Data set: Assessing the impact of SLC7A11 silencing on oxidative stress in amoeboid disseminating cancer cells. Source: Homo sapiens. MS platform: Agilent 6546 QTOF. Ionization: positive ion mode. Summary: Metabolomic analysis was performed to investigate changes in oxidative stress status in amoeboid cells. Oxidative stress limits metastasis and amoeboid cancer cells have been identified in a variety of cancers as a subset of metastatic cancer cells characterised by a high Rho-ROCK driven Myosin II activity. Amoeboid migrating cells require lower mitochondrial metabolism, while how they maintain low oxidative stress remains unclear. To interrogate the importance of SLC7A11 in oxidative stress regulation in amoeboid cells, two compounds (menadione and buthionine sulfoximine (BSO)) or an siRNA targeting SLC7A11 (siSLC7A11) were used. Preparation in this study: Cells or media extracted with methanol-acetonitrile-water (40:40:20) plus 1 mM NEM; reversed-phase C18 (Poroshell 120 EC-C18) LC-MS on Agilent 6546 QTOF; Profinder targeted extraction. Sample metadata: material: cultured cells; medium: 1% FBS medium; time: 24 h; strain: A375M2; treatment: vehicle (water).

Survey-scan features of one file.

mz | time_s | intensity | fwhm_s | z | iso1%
317.086 | 665 | 1.2e4 | 4 | - | -
325.122 | 665 | 1.1e4 | 5 | - | -
509.005 | 665 | 8.0e3 | 4 | - | -
729.373 | 665 | 7.9e3 | 13 | 2 | 76
363.081 | 665 | 7.2e3 | 5 | - | -
165.062 | 665 | 6.9e3 | 4 | - | -
455.080 | 665 | 6.6e3 | 4 | - | -
515.022 | 665 | 6.5e3 | 5 | - | -
669.000 | 665 | 5.6e3 | 5 | - | -
416.084 | 666 | 2.9e4 | 5 | - | -
719.911 | 666 | 1.7e4 | 7 | - | -
125.070 | 666 | 9.9e3 | 5 | - | -
1419.783 | 666 | 9.0e3 | 8 | 1 | 66
646.351 | 666 | 8.8e3 | 4 | - | -
647.020 | 666 | 8.3e3 | 5 | - | -
183.112 | 666 | 8.0e3 | 4 | - | -
341.100 | 666 | 7.3e3 | 4 | - | -
158.026 | 666 | 7.0e3 | 4 | - | -
710.395 | 666 | 6.6e3 | 5 | 2 | 93
230.047 | 667 | 3.3e4 | 6 | - | -
488.588 | 667 | 3.0e4 | 13 | 3 | 84
326.130 | 667 | 2.2e4 | 7 | - | -
345.140 | 667 | 1.5e4 | 4 | - | -
716.431 | 667 | 1.3e4 | 7 | 2 | 62
410.069 | 667 | 1.2e4 | 5 | - | -
370.096 | 667 | 9.9e3 | 4 | - | -
722.887 | 667 | 8.8e3 | 7 | 2 | 47
486.935 | 667 | 8.7e3 | 6 | 3 | 61
608.010 | 667 | 6.3e3 | 5 | - | -
481.594 | 667 | 5.5e3 | 13 | - | -
494.267 | 668 | 1.3e4 | 6 | 2 | 54
536.277 | 668 | 1.1e4 | 5 | - | -
560.266 | 668 | 7.9e3 | 5 | - | -
740.921 | 669 | 3.0e4 | 6 | 2 | 86
255.133 | 669 | 1.8e4 | 5 | - | -
216.122 | 669 | 1.0e4 | 4 | - | -
738.443 | 669 | 8.6e3 | 6 | 2 | 80
495.934 | 669 | 8.5e3 | 6 | 3 | 91
304.210 | 670 | 2.9e4 | 5 | - | -
501.611 | 670 | 1.2e4 | 7 | 3 | 81
